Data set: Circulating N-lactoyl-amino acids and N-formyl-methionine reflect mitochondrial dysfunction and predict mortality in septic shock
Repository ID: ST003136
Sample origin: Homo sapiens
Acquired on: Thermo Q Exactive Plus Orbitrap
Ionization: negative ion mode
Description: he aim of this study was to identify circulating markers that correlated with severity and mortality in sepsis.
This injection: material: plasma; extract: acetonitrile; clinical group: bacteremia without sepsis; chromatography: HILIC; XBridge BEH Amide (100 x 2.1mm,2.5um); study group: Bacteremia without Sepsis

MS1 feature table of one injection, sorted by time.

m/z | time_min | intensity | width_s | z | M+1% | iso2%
152.884 | 3.85 | 4.6e5 | 12 | - | - | -
132.900 | 3.85 | 4.1e5 | 8 | - | - | -
268.801 | 3.85 | 3.9e5 | 11 | - | - | -
220.971 | 3.85 | 3.7e5 | 11 | - | - | -
98.967 | 3.85 | 3.6e5 | 17 | - | - | -
372.050 | 3.85 | 2.9e5 | 5 | - | - | -
465.060 | 3.85 | 2.8e5 | 5 | - | - | -
322.093 | 3.85 | 2.7e5 | 5 | - | - | -
100.023 | 3.85 | 2.5e5 | 5 | - | - | -
267.124 | 3.85 | 2.4e5 | 5 | - | - | -
334.660 | 3.85 | 2.4e5 | 4 | - | - | -
137.892 | 3.85 | 2.2e5 | 16 | - | - | -
164.057 | 3.85 | 2.1e5 | 6 | - | - | -
427.198 | 3.85 | 2.0e5 | 8 | - | - | -
208.845 | 3.85 | 1.9e5 | 11 | - | - | -
201.027 | 3.85 | 1.9e5 | 11 | - | - | -
381.114 | 3.85 | 1.8e5 | 6 | - | - | -
216.052 | 3.85 | 1.7e5 | 8 | - | - | -
215.104 | 3.85 | 1.7e5 | 5 | - | - | -
222.968 | 3.85 | 1.6e5 | 10 | - | - | -
343.995 | 3.85 | 1.6e5 | 10 | - | - | -
357.120 | 3.85 | 1.5e5 | 13 | - | - | -
354.047 | 3.85 | 1.4e5 | 6 | - | - | -
284.775 | 3.85 | 1.2e5 | 8 | - | - | -
166.984 | 3.85 | 1.2e5 | 10 | - | - | -
231.088 | 3.85 | 1.1e5 | 6 | - | - | -
278.107 | 3.85 | 8.8e4 | 7 | - | - | -
195.053 | 3.87 | 1.2e6 | 5 | - | - | -
627.375 | 3.87 | 1.1e6 | 6 | 1 | 41 | -
298.043 | 3.87 | 1.0e6 | 6 | - | - | -
332.154 | 3.87 | 6.4e5 | 6 | 1 | 24 | -
191.083 | 3.87 | 6.0e5 | 6 | - | - | -
267.074 | 3.87 | 5.7e5 | 7 | - | - | -
116.929 | 3.87 | 4.7e5 | 8 | - | - | -
342.011 | 3.87 | 4.6e5 | 5 | - | - | -
381.041 | 3.87 | 4.2e5 | 5 | - | - | -
150.887 | 3.87 | 4.1e5 | 12 | - | - | -
147.047 | 3.87 | 3.7e5 | 11 | - | - | -
210.843 | 3.87 | 3.2e5 | 11 | - | - | -
165.979 | 3.87 | 3.2e5 | 5 | - | - | -
231.028 | 3.87 | 3.0e5 | 12 | - | - | -
213.017 | 3.87 | 3.0e5 | 8 | - | - | -
303.050 | 3.87 | 2.9e5 | 5 | - | - | -
511.291 | 3.87 | 2.8e5 | 5 | - | - | -
270.798 | 3.87 | 2.6e5 | 10 | - | - | -
266.804 | 3.87 | 2.5e5 | 10 | - | - | -
511.255 | 3.87 | 2.5e5 | 6 | - | - | -
584.344 | 3.87 | 2.3e5 | 4 | - | - | -
154.881 | 3.87 | 1.6e5 | 11 | - | - | -
283.155 | 3.87 | 1.5e5 | 6 | - | - | -
469.245 | 3.87 | 1.4e5 | 6 | - | - | -
212.840 | 3.87 | 1.3e5 | 8 | - | - | -
286.772 | 3.87 | 8.6e4 | 6 | - | - | -
379.044 | 3.89 | 1.1e6 | 6 | - | - | -
269.067 | 3.89 | 1.0e6 | 5 | - | - | -
300.182 | 3.89 | 5.5e5 | 5 | - | - | -
287.041 | 3.89 | 5.4e5 | 8 | - | - | -
471.260 | 3.89 | 4.8e5 | 11 | 1 | 24 | -
409.091 | 3.89 | 3.8e5 | 11 | - | - | -
476.183 | 3.89 | 2.8e5 | 12 | - | - | -
365.064 | 3.89 | 2.6e5 | 7 | - | - | -
215.023 | 3.89 | 2.5e5 | 12 | - | - | -
231.018 | 3.89 | 2.5e5 | 5 | - | - | -
490.129 | 3.89 | 2.5e5 | 5 | - | - | -
391.177 | 3.89 | 2.2e5 | 5 | - | - | -
371.135 | 3.89 | 2.2e5 | 8 | - | - | -
251.129 | 3.89 | 1.9e5 | 6 | - | - | -
262.098 | 3.89 | 1.9e5 | 5 | - | - | -
273.171 | 3.89 | 1.8e5 | 17 | - | - | -
355.104 | 3.89 | 1.8e5 | 8 | - | - | -
516.162 | 3.89 | 1.6e5 | 5 | - | - | -
547.232 | 3.89 | 1.4e5 | 5 | - | - | -
288.629 | 3.89 | 1.2e5 | 10 | - | - | -
301.070 | 3.89 | 9.1e4 | 9 | - | - | -
147.066 | 3.91 | 9.6e5 | 6 | - | - | -
263.095 | 3.91 | 7.3e5 | 8 | - | - | -
509.040 | 3.91 | 6.4e5 | 5 | - | - | -
399.166 | 3.91 | 5.3e5 | 7 | 1 | 19 | -
87.045 | 3.91 | 5.2e5 | 9 | - | - | -
257.044 | 3.91 | 4.9e5 | 7 | - | - | -
238.072 | 3.91 | 4.4e5 | 5 | - | - | -
414.141 | 3.91 | 3.8e5 | 5 | - | - | -
535.219 | 3.91 | 3.6e5 | 6 | 1 | 38 | -
254.017 | 3.91 | 3.5e5 | 5 | - | - | -
213.052 | 3.91 | 3.3e5 | 5 | - | - | -
586.289 | 3.91 | 2.6e5 | 5 | - | - | -
467.229 | 3.91 | 2.5e5 | 6 | - | - | -
354.120 | 3.91 | 2.5e5 | 5 | - | - | -
525.271 | 3.91 | 2.5e5 | 5 | - | - | -
333.120 | 3.91 | 2.5e5 | 8 | - | - | -
241.145 | 3.91 | 2.2e5 | 5 | - | - | -
249.061 | 3.91 | 2.1e5 | 11 | - | - | -
174.041 | 3.91 | 1.9e5 | 13 | - | - | -
566.334 | 3.91 | 1.9e5 | 5 | - | - | -
317.115 | 3.91 | 1.7e5 | 4 | - | - | -
411.034 | 3.91 | 1.6e5 | 6 | - | - | -
259.041 | 3.91 | 1.5e5 | 7 | - | - | -
457.117 | 3.91 | 1.5e5 | 5 | - | - | -
298.166 | 3.91 | 1.4e5 | 5 | - | - | -
190.072 | 3.91 | 1.3e5 | 5 | - | - | -
